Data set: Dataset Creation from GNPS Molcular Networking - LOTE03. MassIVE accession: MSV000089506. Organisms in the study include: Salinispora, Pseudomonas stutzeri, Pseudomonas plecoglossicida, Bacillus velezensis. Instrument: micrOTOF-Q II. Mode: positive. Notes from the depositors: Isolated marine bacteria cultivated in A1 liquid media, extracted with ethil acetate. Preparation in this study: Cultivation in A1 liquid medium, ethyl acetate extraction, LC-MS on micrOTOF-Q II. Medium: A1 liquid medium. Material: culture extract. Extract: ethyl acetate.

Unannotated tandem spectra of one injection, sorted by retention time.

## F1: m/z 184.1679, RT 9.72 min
Mass, Intensity (%)
91.0477, 55
93.0633, 45
96.0749, 30
97.0594, 78
105.0665, 30
107.0827, 61
113.0533, 100
121.0986, 40
125.0826, 32
139.1026, 27

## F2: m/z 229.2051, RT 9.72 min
Mass, Intensity (%)
95.0796, 19
97.0599, 26
100.0711, 32
107.0822, 23
109.0996, 20
111.0783, 27
114.0898, 44
116.1045, 100
149.1321, 40
167.1449, 15

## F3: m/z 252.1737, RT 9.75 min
Mass, Intensity (%)
91.0476, 100
92.0495, 14
104.0455, 26
109.0500, 54
110.0586, 7
116.1030, 59
118.0643, 9
120.0427, 16
122.0571, 35
136.0742, 28

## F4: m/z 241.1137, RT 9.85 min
Mass, Intensity (%)
91.0499, 14
102.0340, 18
103.0502, 100
104.0456, 25
109.0966, 12
115.0519, 38
116.0477, 37
118.0606, 28
120.0400, 14
130.0435, 29

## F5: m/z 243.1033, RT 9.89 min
Mass, Intensity (%)
91.0490, 22
95.0804, 30
103.0509, 100
104.0512, 20
105.0610, 23
107.0844, 20
109.0987, 20
115.0489, 34
116.0476, 29
118.0615, 21

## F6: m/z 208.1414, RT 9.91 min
Mass, Intensity (%)
91.0446, 27
92.0468, 21
103.0453, 18
104.0466, 75
105.0603, 48
106.0614, 23
109.0498, 100
117.0589, 55
122.0568, 42
136.0739, 27

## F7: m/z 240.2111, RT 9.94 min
Mass, Intensity (%)
91.0476, 23
93.0640, 19
95.0794, 100
96.0851, 9
105.0650, 20
107.0838, 38
109.0972, 68
121.0989, 46
123.1081, 9
131.0859, 7

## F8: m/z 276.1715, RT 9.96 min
Mass, Intensity (%)
91.0494, 9
95.0808, 16
105.0658, 9
107.0856, 11
109.0990, 15
116.0487, 7
120.0414, 25
121.0981, 9
257.1288, 100
258.1316, 24

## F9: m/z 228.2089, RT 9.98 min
Mass, Intensity (%)
91.0476, 12
93.0655, 15
95.0802, 100
97.0883, 16
105.0660, 24
107.0825, 18
109.0977, 98
111.1035, 11
119.0854, 16
121.1005, 23

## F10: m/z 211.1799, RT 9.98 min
Mass, Intensity (%)
91.0472, 46
93.0626, 17
95.0798, 100
97.0651, 26
98.0607, 13
100.0703, 26
105.0673, 26
107.0806, 20
109.0991, 82
119.0813, 18

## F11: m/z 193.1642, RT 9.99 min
Mass, Intensity (%)
91.0501, 14
92.0550, 14
93.0595, 32
95.0765, 52
103.0479, 33
104.0458, 22
105.0643, 100
107.0777, 19
109.0885, 26
122.0908, 19

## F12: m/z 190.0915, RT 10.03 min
Mass, Intensity (%)
88.0736, 15
92.0432, 29
115.0430, 20
117.0528, 28
118.0559, 23
119.0370, 18
120.0470, 100
128.0545, 17
136.0692, 16
190.0888, 19

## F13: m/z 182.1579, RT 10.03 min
Mass, Intensity (%)
91.0481, 10
93.0650, 18
95.0785, 15
96.0780, 15
97.0600, 67
105.0700, 10
107.0845, 45
113.0580, 100
125.0933, 69
139.1084, 18

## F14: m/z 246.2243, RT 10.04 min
Mass, Intensity (%)
91.0460, 16
93.0630, 20
95.0812, 100
103.0523, 11
105.0654, 18
107.0860, 15
109.0986, 92
119.0811, 14
121.0997, 19
133.0978, 13

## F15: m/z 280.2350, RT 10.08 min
Mass, Intensity (%)
98.0517, 5
102.0330, 6
103.0504, 13
105.0652, 100
106.0606, 7
109.0746, 5
262.1396, 5
263.0879, 9
265.0913, 15
278.1389, 7

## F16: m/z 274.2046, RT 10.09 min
Mass, Intensity (%)
91.0486, 100
93.0607, 26
95.0774, 59
105.0688, 55
107.0783, 35
109.0760, 26
117.0618, 24
120.0398, 92
133.0964, 27
257.1135, 88

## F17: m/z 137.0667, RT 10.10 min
Mass, Intensity (%)
91.0480, 100
92.0491, 27
93.0509, 8
108.8518, 6
120.0349, 48
121.0401, 11

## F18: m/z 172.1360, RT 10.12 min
Mass, Intensity (%)
91.0469, 20
93.0668, 16
95.0854, 47
96.0812, 17
105.0887, 12
107.0751, 15
109.1029, 100
110.0919, 13
113.0437, 22
126.0406, 13

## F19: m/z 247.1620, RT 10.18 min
Mass, Intensity (%)
91.0464, 18
95.0800, 87
103.0516, 37
105.0667, 26
107.0811, 12
109.0984, 100
111.0810, 9
119.0827, 27
120.0786, 56
133.1011, 9

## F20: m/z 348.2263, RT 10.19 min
Mass, Intensity (%)
105.0639, 25
120.0449, 24
296.1642, 66
314.1704, 100
315.1825, 32
329.1953, 22
330.2104, 18
331.2046, 37
332.1134, 26
346.1872, 19

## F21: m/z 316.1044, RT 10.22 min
Mass, Intensity (%)
95.0788, 4
105.0657, 10
106.0515, 4
109.0511, 7
131.0344, 5
265.2161, 4
280.2262, 4
298.1152, 4
299.1168, 3
316.1050, 100

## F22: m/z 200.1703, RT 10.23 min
Mass, Intensity (%)
91.0481, 44
95.0726, 34
97.0638, 63
103.0556, 51
105.0688, 100
107.0809, 46
109.0628, 61
114.0883, 45
119.0862, 80
123.0793, 62

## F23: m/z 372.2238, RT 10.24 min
Mass, Intensity (%)
95.0697, 41
105.0701, 95
108.0384, 42
325.1283, 41
337.1875, 51
353.1345, 85
354.1859, 58
355.1891, 93
356.1178, 63
370.1891, 100

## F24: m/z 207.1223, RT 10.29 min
Mass, Intensity (%)
103.0507, 37
104.0481, 18
109.0496, 24
122.0566, 17
128.0473, 35
129.0475, 14
130.0629, 100
131.0670, 13
154.0661, 12
172.0788, 26

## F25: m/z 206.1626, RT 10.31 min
Mass, Intensity (%)
91.0387, 22
103.0506, 62
104.0473, 42
109.0509, 52
117.0562, 16
122.0579, 29
128.0477, 44
130.0633, 100
131.0663, 17
172.0779, 22

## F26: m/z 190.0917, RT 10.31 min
Mass, Intensity (%)
91.0473, 33
101.0367, 23
102.0428, 28
103.0543, 71
104.0482, 50
115.0482, 20
117.0670, 42
120.0706, 20
128.0465, 24
130.0624, 100

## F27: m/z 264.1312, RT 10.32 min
Mass, Intensity (%)
94.0338, 9
96.0502, 6
108.0397, 13
121.0485, 24
122.0582, 19
123.0650, 22
135.0517, 9
148.0637, 6
196.0717, 7
264.1274, 100

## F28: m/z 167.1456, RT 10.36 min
Mass, Intensity (%)
91.0492, 100
93.0580, 92
95.0810, 75
97.0511, 46
106.0710, 37
107.0852, 36
108.0721, 40
113.0791, 25
121.1017, 37
122.0909, 89

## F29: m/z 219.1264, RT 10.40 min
Mass, Intensity (%)
100.0673, 21
102.0379, 100
105.0725, 17
114.0369, 42
114.0854, 20
116.1089, 11
128.0504, 12
132.0404, 36
142.0856, 48
148.0780, 13

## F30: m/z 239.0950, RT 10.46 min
Mass, Intensity (%)
92.0451, 8
102.0318, 6
117.0453, 5
120.0414, 100
121.0376, 16
130.0409, 7
